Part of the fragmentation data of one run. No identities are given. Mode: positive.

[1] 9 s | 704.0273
very strong (> 50 %): 644.011
medium (4–15 %): 645.008; 646.033
weak (≤ 4 %): 643.929

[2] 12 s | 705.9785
very strong (> 50 %): 644.010
strong (15–50 %): 645.016; 705.980
medium (4–15 %): 214.920; 602.020

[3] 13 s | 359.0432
very strong (> 50 %): 359.043
strong (15–50 %): 269.049
medium (4–15 %): 199.993; 204.023; 255.034; 301.040; 315.053
weak (≤ 4 %): 96.919; 178.007; 182.077; 226.015; 257.052; 270.050; 300.947

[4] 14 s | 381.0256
very strong (> 50 %): 203.054; 381.028
strong (15–50 %): 82.943
medium (4–15 %): 80.946; 135.978; 164.928; 198.866; 199.992; 204.051; 206.898; 221.064; 254.824; 308.007; 337.038

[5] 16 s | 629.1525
very strong (> 50 %): 337.062
medium (4–15 %): 315.081; 338.065; 629.153

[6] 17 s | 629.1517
very strong (> 50 %): 337.063
medium (4–15 %): 315.081; 338.065; 629.153
weak (≤ 4 %): 339.065

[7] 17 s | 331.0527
very strong (> 50 %): 331.053
strong (15–50 %): 225.055; 287.057; 305.069
medium (4–15 %): 114.065; 144.030; 181.069; 207.045; 211.071; 226.058; 243.064; 261.076; 269.043
weak (≤ 4 %): 203.051

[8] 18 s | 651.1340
very strong (> 50 %): 315.081; 359.045
strong (15–50 %): 651.131
medium (4–15 %): 316.084; 360.047

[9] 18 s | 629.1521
very strong (> 50 %): 337.063
medium (4–15 %): 315.082; 338.066; 629.153

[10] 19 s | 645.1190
very strong (> 50 %): 353.032
strong (15–50 %): 354.028; 645.118
medium (4–15 %): 315.081; 337.064; 355.028; 371.037
weak (≤ 4 %): 309.038

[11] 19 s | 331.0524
very strong (> 50 %): 331.055
strong (15–50 %): 287.058; 305.068
medium (4–15 %): 225.056; 243.063; 259.022; 261.081
weak (≤ 4 %): 165.031; 181.066; 207.055; 216.019; 257.074; 269.043; 300.044

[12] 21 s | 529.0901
very strong (> 50 %): 337.063
strong (15–50 %): 359.053
medium (4–15 %): 269.051; 273.043; 292.949; 315.085; 317.061; 338.063; 353.026; 360.046
weak (≤ 4 %): 146.017; 204.020; 235.066; 238.005

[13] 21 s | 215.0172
very strong (> 50 %): 215.016
medium (4–15 %): 84.957; 86.095; 100.989; 102.054; 126.994; 146.996; 153.086; 189.085; 193.004; 203.033; 211.019

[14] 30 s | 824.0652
very strong (> 50 %): 644.008
strong (15–50 %): 203.055; 645.005
medium (4–15 %): 315.087; 316.080; 390.723; 459.975; 579.988; 641.041; 699.804; 708.133; 725.772; 733.993; 748.968

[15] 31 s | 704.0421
very strong (> 50 %): 644.015
strong (15–50 %): 645.012
medium (4–15 %): 532.993; 602.608; 603.997; 646.022
weak (≤ 4 %): 86.092; 263.085; 300.839; 492.884; 562.030; 567.895; 592.206; 602.026

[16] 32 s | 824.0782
very strong (> 50 %): 644.013
strong (15–50 %): 203.051
medium (4–15 %): 145.049; 267.956; 393.973; 403.016; 478.910; 482.850; 537.816; 653.858; 686.979; 699.002; 794.835; 821.927

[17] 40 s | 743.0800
very strong (> 50 %): 644.010
strong (15–50 %): 645.016
medium (4–15 %): 210.058; 265.050; 348.905; 349.083; 472.862; 522.050; 568.778; 578.152; 592.992; 614.995; 616.971; 728.930

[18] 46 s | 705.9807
very strong (> 50 %): 644.005
strong (15–50 %): 645.010
medium (4–15 %): 306.846; 312.924; 519.020; 705.984
weak (≤ 4 %): 474.844; 602.005; 619.965; 644.932; 647.012; 690.021

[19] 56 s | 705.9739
very strong (> 50 %): 644.013
strong (15–50 %): 645.013
medium (4–15 %): 84.077; 186.901; 477.763; 540.024; 644.958; 646.898; 705.980
weak (≤ 4 %): 340.837; 424.868; 586.676; 665.806; 685.970

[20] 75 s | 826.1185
very strong (> 50 %): 622.026
strong (15–50 %): 188.071; 205.101; 623.032
medium (4–15 %): 206.103; 249.058; 440.458; 502.010; 559.954; 560.861; 584.186; 621.785; 635.076; 758.921

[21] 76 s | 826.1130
very strong (> 50 %): 622.028
strong (15–50 %): 205.098; 623.028
medium (4–15 %): 140.069; 188.069; 189.069; 201.071; 249.054; 620.749; 621.974; 644.021; 677.974; 706.821; 747.004

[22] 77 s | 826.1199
very strong (> 50 %): 622.027
strong (15–50 %): 188.071; 205.099
medium (4–15 %): 189.071; 206.101; 622.890; 623.024; 644.010
weak (≤ 4 %): 80.945; 373.958; 382.974; 477.999; 552.794; 666.755

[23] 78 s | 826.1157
very strong (> 50 %): 205.099; 622.030
strong (15–50 %): 188.072
medium (4–15 %): 249.075; 311.918; 423.027; 540.000; 623.032; 624.030; 644.006
weak (≤ 4 %): 148.931; 189.072; 207.104; 541.052

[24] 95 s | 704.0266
very strong (> 50 %): 644.009
medium (4–15 %): 645.008
weak (≤ 4 %): 643.922

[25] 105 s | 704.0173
very strong (> 50 %): 644.013
strong (15–50 %): 645.021
medium (4–15 %): 621.971
weak (≤ 4 %): 82.027; 349.950

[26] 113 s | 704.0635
very strong (> 50 %): 644.010
medium (4–15 %): 645.010
weak (≤ 4 %): 646.033

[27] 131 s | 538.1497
very strong (> 50 %): 198.058
strong (15–50 %): 151.098; 165.073; 168.105; 199.061; 402.978
medium (4–15 %): 106.018; 247.006; 309.089; 377.240; 434.957; 435.883; 458.200; 482.699

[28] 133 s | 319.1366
very strong (> 50 %): 319.136
medium (4–15 %): 191.060; 193.082; 205.045; 261.127; 268.085; 300.155; 314.839; 315.066; 317.182

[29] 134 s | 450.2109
very strong (> 50 %): 450.218
strong (15–50 %): 448.048
medium (4–15 %): 166.085; 198.927; 201.125; 270.183; 271.053; 274.186; 275.003; 275.070; 275.210; 353.952; 406.837; 427.007

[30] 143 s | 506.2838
very strong (> 50 %): 506.279
strong (15–50 %): 130.065; 488.330
medium (4–15 %): 102.059; 288.206; 449.165; 454.001; 457.889; 459.245; 464.764; 482.255; 485.036; 489.316; 502.035

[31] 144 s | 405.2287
very strong (> 50 %): 86.098; 175.122; 288.205
strong (15–50 %): 133.088; 156.117; 171.116; 289.211; 303.165; 309.178; 342.972; 351.099; 394.467; 402.028; 402.223

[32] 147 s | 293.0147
very strong (> 50 %): 293.016
strong (15–50 %): 132.066; 161.065
medium (4–15 %): 115.058; 146.114; 156.103; 160.030; 160.063; 212.052; 218.932; 230.158; 247.118

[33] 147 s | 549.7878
very strong (> 50 %): 549.788
strong (15–50 %): 296.147
medium (4–15 %): 110.072; 156.112; 160.099; 181.074; 271.175; 297.156; 324.149; 363.012; 424.222; 480.916; 537.786; 542.292

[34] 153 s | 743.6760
very strong (> 50 %): 743.674
strong (15–50 %): 240.136; 737.657
medium (4–15 %): 187.076; 239.109; 404.738; 540.170; 597.848; 601.702; 680.767; 680.858; 712.540; 726.337; 737.995

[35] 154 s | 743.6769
very strong (> 50 %): 743.677
strong (15–50 %): 337.149; 578.309; 680.385
medium (4–15 %): 230.067; 240.137; 333.179; 382.169; 497.201; 611.102; 651.845; 680.851; 738.328; 740.291

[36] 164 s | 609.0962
very strong (> 50 %): 433.066
strong (15–50 %): 221.049; 353.108; 434.064; 435.082; 451.072; 452.089; 606.336; 609.098
medium (4–15 %): 132.991; 248.098; 301.003; 353.143; 453.065

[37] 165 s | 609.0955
very strong (> 50 %): 433.061
strong (15–50 %): 301.004; 434.065; 435.066; 451.079
medium (4–15 %): 221.048; 402.419; 417.096; 454.087; 505.481; 533.136; 550.955; 596.944; 609.092

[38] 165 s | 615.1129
very strong (> 50 %): 439.083; 440.082
strong (15–50 %): 209.055; 535.163; 536.156; 582.355; 594.465; 615.105
medium (4–15 %): 195.036; 264.012; 287.086; 331.082; 423.118; 442.081

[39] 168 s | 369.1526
very strong (> 50 %): 369.155
strong (15–50 %): 193.116
medium (4–15 %): 90.976; 131.006; 175.036; 198.228; 199.022; 211.134; 309.026; 310.209; 333.178; 336.990; 360.009; 367.097

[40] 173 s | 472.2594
very strong (> 50 %): 472.260
medium (4–15 %): 212.038; 249.141; 297.082; 298.152; 299.093; 346.817; 352.006; 363.022; 368.069; 394.016; 410.809; 452.265; 466.110

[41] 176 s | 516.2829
very strong (> 50 %): 516.281
strong (15–50 %): 174.090; 199.024; 342.123; 343.192
medium (4–15 %): 189.088; 319.225; 326.919; 337.101; 338.159; 344.089; 365.101; 398.668; 451.283

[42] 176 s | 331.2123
very strong (> 50 %): 331.210
strong (15–50 %): 284.916
medium (4–15 %): 145.103; 172.081; 196.024; 199.090; 212.167; 243.018; 255.110; 273.124; 283.113; 290.088; 301.139; 329.109

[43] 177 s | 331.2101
very strong (> 50 %): 331.211
medium (4–15 %): 110.104; 145.047; 154.088; 157.947; 226.185; 240.088; 249.061; 255.114; 268.102; 270.960; 282.970; 283.092; 313.215

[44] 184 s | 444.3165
very strong (> 50 %): 444.312
medium (4–15 %): 195.000; 207.174; 227.984; 252.902; 274.979; 299.134; 307.071; 327.182; 342.942; 349.158; 382.929; 386.108; 442.103

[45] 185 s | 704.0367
very strong (> 50 %): 644.010
strong (15–50 %): 645.014; 646.023
medium (4–15 %): 83.018; 504.927; 543.158; 561.007; 572.531; 616.563; 643.937; 665.236
weak (≤ 4 %): 397.249; 450.934; 474.142

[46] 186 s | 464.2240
very strong (> 50 %): 288.160
strong (15–50 %): 188.046; 209.105; 232.007; 285.107; 297.124; 298.129; 342.084; 372.011; 404.756
medium (4–15 %): 271.113; 287.125; 320.114; 462.286

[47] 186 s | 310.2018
very strong (> 50 %): 310.205
strong (15–50 %): 251.133
medium (4–15 %): 122.101; 149.098; 166.000; 194.113; 206.237; 208.864; 218.927; 230.094; 237.046; 264.908; 266.956; 287.136

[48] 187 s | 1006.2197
very strong (> 50 %): 644.013
medium (4–15 %): 292.828; 303.137; 306.898; 589.059; 643.948; 644.867; 644.933; 752.731; 812.307; 823.518; 893.659; 962.951; 964.118

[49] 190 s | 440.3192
very strong (> 50 %): 440.316
medium (4–15 %): 217.030; 224.061; 236.940; 265.141; 317.908; 354.904; 357.070; 364.980; 380.951; 402.007; 425.246; 425.290; 438.302

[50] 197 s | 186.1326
very strong (> 50 %): 163.115
strong (15–50 %): 127.093; 145.102; 164.119; 186.131
medium (4–15 %): 75.022; 101.041; 118.943; 135.086; 143.957; 145.931; 161.967; 181.016; 181.131

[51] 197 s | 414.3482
very strong (> 50 %): 132.886; 199.145; 220.904; 222.988; 224.821; 255.105; 269.080; 311.033; 312.947; 331.209; 343.176; 373.063; 404.961; 412.300

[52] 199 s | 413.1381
very strong (> 50 %): 142.940
medium (4–15 %): 237.235; 271.202; 284.119; 300.148; 320.898; 331.160; 354.220; 367.118; 369.004; 374.453; 382.407; 395.169; 413.141

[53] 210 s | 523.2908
very strong (> 50 %): 347.257
strong (15–50 %): 523.289
medium (4–15 %): 148.006; 311.202; 340.277; 345.236; 348.264; 394.212; 398.275; 400.155; 445.914; 448.697; 494.985; 504.270

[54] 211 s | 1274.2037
very strong (> 50 %): 129.070; 136.071; 230.116; 591.110; 1083.445; 1104.886; 1178.174; 1238.195; 1253.326; 1263.345; 1270.049; 1272.074; 1272.383; 1274.194

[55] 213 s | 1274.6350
very strong (> 50 %): 1274.645
strong (15–50 %): 1078.018; 1102.118; 1162.404; 1207.560; 1226.559; 1227.221; 1244.661; 1250.578; 1253.795; 1268.103
medium (4–15 %): 1143.996; 1203.619; 1239.814

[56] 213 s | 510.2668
very strong (> 50 %): 334.238
medium (4–15 %): 76.037; 149.127; 184.026; 184.073; 286.254; 293.203; 294.936; 311.258; 335.242; 350.958; 400.144; 406.877; 496.328

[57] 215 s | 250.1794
very strong (> 50 %): 250.179
medium (4–15 %): 79.049; 177.041; 181.123

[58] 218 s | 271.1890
very strong (> 50 %): 271.188
medium (4–15 %): 109.103; 119.087; 135.008; 137.006; 195.135; 199.069; 240.078; 250.069; 256.265; 264.922
weak (≤ 4 %): 202.056

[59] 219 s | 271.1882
very strong (> 50 %): 271.189
strong (15–50 %): 201.056
medium (4–15 %): 97.097; 148.972; 156.897; 170.889; 171.043; 195.136; 196.047; 202.055; 245.979; 248.153; 256.267

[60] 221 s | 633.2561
very strong (> 50 %): 633.254
strong (15–50 %): 299.140
medium (4–15 %): 217.013; 283.112; 301.123; 317.128; 327.123; 369.149; 427.157; 429.174; 461.195; 553.237; 563.035; 573.236

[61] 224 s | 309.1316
very strong (> 50 %): 309.131
medium (4–15 %): 261.122; 307.199; 307.249
weak (≤ 4 %): 242.104; 289.108; 305.983

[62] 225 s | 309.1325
very strong (> 50 %): 309.133
strong (15–50 %): 307.181
medium (4–15 %): 81.069; 132.986; 142.959; 263.166; 263.880; 264.751

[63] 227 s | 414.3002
very strong (> 50 %): 414.304
strong (15–50 %): 339.270
medium (4–15 %): 76.040; 158.077; 210.116; 211.148; 218.180; 226.149; 241.195; 243.176; 284.256; 297.259; 340.278; 372.265

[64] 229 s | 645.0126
very strong (> 50 %): 135.002; 164.060; 280.992; 299.150; 313.102; 323.001; 330.129; 413.262; 437.057; 559.041; 576.167; 579.487; 584.033; 604.942

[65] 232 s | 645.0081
very strong (> 50 %): 297.111; 312.032; 362.128; 439.044; 459.266; 463.014; 568.569; 595.135; 621.996; 645.015
strong (15–50 %): 262.904; 316.908; 412.293; 524.941

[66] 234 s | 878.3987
very strong (> 50 %): 308.127
strong (15–50 %): 309.129; 593.265
medium (4–15 %): 326.138; 594.264
weak (≤ 4 %): 310.133

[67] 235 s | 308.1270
very strong (> 50 %): 308.128
weak (≤ 4 %): 97.100; 207.094; 219.091; 235.826; 261.077; 270.063; 281.944; 287.790; 289.110; 294.072; 306.246

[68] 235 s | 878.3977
very strong (> 50 %): 308.128
strong (15–50 %): 309.130; 593.262
medium (4–15 %): 326.138; 327.142; 594.265

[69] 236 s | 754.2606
very strong (> 50 %): 299.138; 584.267
strong (15–50 %): 450.115; 585.264; 586.271
medium (4–15 %): 153.035; 190.927; 286.134; 301.134; 357.976; 363.087; 468.121; 481.260; 636.996

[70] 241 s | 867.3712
very strong (> 50 %): 453.169
strong (15–50 %): 454.170
medium (4–15 %): 104.051; 204.092; 211.077; 211.906; 392.817; 438.206; 455.160; 740.960; 744.847; 758.015; 800.103; 826.114

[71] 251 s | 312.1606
very strong (> 50 %): 227.072; 312.163
strong (15–50 %): 112.076; 161.059; 169.066; 199.074
medium (4–15 %): 131.048; 138.089; 141.072; 164.124; 197.059; 198.064; 200.078; 228.075

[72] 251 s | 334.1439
very strong (> 50 %): 334.146
medium (4–15 %): 147.119; 177.032; 230.820; 235.883; 238.951; 242.967; 278.139; 289.185; 290.890; 308.915; 314.810

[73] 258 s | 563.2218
very strong (> 50 %): 387.192
strong (15–50 %): 388.192; 563.229
medium (4–15 %): 343.202; 425.314; 458.234; 543.225
weak (≤ 4 %): 141.996; 262.086; 305.148; 345.210; 389.195; 415.255; 482.826

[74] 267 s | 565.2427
very strong (> 50 %): 389.208
strong (15–50 %): 390.216; 565.239
medium (4–15 %): 90.976; 135.081; 221.000; 239.011; 310.329; 331.114; 426.921; 485.149; 485.322; 544.267; 563.081

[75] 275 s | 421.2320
very strong (> 50 %): 421.236
strong (15–50 %): 221.050; 419.184
medium (4–15 %): 84.078; 132.066; 137.096; 184.072; 193.161; 235.096; 248.794; 255.957; 324.153; 374.746; 381.333

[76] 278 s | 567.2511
very strong (> 50 %): 391.223
strong (15–50 %): 392.219
medium (4–15 %): 159.122; 237.087; 318.176; 347.232; 370.264; 449.232; 468.312; 482.903; 503.823; 511.260; 529.357; 533.363

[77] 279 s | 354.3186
very strong (> 50 %): 331.305
strong (15–50 %): 354.321
medium (4–15 %): 77.005; 115.071; 131.083; 145.104; 157.092; 167.124; 202.128; 258.233; 313.292; 325.007; 332.303; 338.142

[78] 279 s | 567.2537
very strong (> 50 %): 391.221
strong (15–50 %): 392.228
medium (4–15 %): 263.082; 295.108; 339.151; 347.847; 483.888; 489.827; 490.191; 495.246; 523.078; 534.369; 565.326; 565.592

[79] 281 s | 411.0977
very strong (> 50 %): 165.093; 207.114; 216.925; 228.897; 235.102; 237.184; 252.096; 257.192; 293.210; 300.911; 334.990; 345.176; 383.150; 409.261

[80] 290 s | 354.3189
very strong (> 50 %): 331.302
strong (15–50 %): 95.015; 113.074; 117.075; 121.067; 148.084; 354.320
medium (4–15 %): 84.088; 141.116; 285.181; 303.278; 325.002; 332.306; 346.194

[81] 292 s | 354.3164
very strong (> 50 %): 331.308; 354.318
strong (15–50 %): 77.004; 187.001; 313.292; 332.309; 349.314
medium (4–15 %): 80.947; 132.068; 185.009; 199.003; 226.955; 296.283; 313.241

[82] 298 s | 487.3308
very strong (> 50 %): 485.321
strong (15–50 %): 123.119; 127.108; 133.101; 158.966; 189.121; 199.100; 209.115; 232.186; 233.110; 306.108; 425.364; 467.366; 471.351

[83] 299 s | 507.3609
very strong (> 50 %): 507.367
strong (15–50 %): 505.344
medium (4–15 %): 225.046; 229.160; 246.859; 273.194; 306.264; 345.231; 387.282; 455.216; 468.354; 471.231; 471.306; 505.189

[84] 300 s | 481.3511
very strong (> 50 %): 481.350
strong (15–50 %): 339.251; 405.343; 431.353; 465.370; 479.348
medium (4–15 %): 223.104; 279.226; 307.263; 313.067; 325.272; 351.875; 403.361; 476.768

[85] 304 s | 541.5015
very strong (> 50 %): 541.504
medium (4–15 %): 129.049; 183.152; 188.048; 222.824; 227.196; 256.272; 284.292; 354.184; 360.765; 373.308; 523.495; 524.489; 539.364

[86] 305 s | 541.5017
very strong (> 50 %): 541.499
strong (15–50 %): 256.260; 261.137; 350.324; 538.416
medium (4–15 %): 122.102; 459.013; 483.355; 486.100; 503.269; 517.784; 523.268; 523.403; 523.495

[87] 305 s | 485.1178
very strong (> 50 %): 485.113
strong (15–50 %): 171.135; 279.234; 482.317
medium (4–15 %): 153.135; 207.096; 211.059; 253.221; 255.060; 261.142; 263.237; 281.250; 448.357; 467.336

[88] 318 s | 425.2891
very strong (> 50 %): 425.287
medium (4–15 %): 125.096; 138.054; 195.104; 275.239; 321.009; 363.783; 365.246; 377.338; 378.345; 379.826; 383.083; 387.330; 388.335

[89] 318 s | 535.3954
very strong (> 50 %): 339.251; 535.396
strong (15–50 %): 119.084; 141.091; 340.257; 498.399; 501.397; 533.383
medium (4–15 %): 129.052; 189.101; 206.168; 275.240; 403.378; 435.309

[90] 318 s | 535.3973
very strong (> 50 %): 533.383; 535.399
strong (15–50 %): 339.252
medium (4–15 %): 135.122; 223.170; 279.238; 294.021; 349.403; 359.297; 379.282; 391.353; 467.395; 501.405; 521.411

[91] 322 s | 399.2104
very strong (> 50 %): 399.210
medium (4–15 %): 95.084; 237.111; 238.923; 262.270; 274.786; 284.817; 337.980; 357.000; 357.283; 378.002; 378.994; 396.676; 397.169

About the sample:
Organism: Homo sapiens
MS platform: maXis
Study: DrugMetabolism
Accession: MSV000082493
